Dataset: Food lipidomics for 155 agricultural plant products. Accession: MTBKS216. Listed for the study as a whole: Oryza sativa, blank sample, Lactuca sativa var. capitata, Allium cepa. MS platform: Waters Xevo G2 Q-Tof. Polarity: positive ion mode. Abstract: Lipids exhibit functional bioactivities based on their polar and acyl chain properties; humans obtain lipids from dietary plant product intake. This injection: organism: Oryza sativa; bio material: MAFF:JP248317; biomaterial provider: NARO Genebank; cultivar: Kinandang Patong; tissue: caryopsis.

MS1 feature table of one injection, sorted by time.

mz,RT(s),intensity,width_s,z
906.7862,408,9.5e2,10,-
239.1281,408,6.3e2,11,-
925.6836,408,6.2e2,3,-
413.2651,408,9.6e2,5,-
246.1673,408,8.3e2,15,-
450.3612,408,8.2e2,3,-
951.7582,408,7.1e2,4,-
719.6609,409,1.4e3,5,-
908.7778,409,1.2e3,8,-
255.1549,409,9.6e2,8,-
444.4091,409,8.2e2,14,-
399.3476,410,1.1e3,15,-
267.1563,410,8.2e2,13,-
157.0829,410,8.1e2,7,-
151.1017,410,6.8e2,7,-
902.7916,411,1.1e3,7,-
903.7787,411,1.1e3,7,-
909.7921,411,7.7e2,6,-
163.1346,411,6.3e2,11,-
865.6944,412,2.0e3,8,-
902.7805,412,1.6e3,10,1
288.1778,412,7.1e2,11,-
934.7838,412,6.7e2,5,-
886.7315,412,6.5e2,4,-
119.0899,412,6.4e2,10,-
958.8017,413,1.2e3,8,-
866.6764,413,1.1e3,8,-
384.3387,413,1.1e3,4,-
251.1866,414,2.0e3,53,-
942.8310,414,8.4e2,7,-
934.8007,415,1.1e3,4,-
134.1167,415,9.8e2,7,-
371.3074,415,8.4e2,4,-
269.1380,415,8.1e2,7,-
922.7540,415,7.8e2,8,-
260.1471,415,6.8e2,7,-
957.8128,416,1.3e3,6,-
913.7450,416,9.6e2,7,-
1030.8703,416,9.4e2,4,-
197.1191,416,6.7e2,8,-
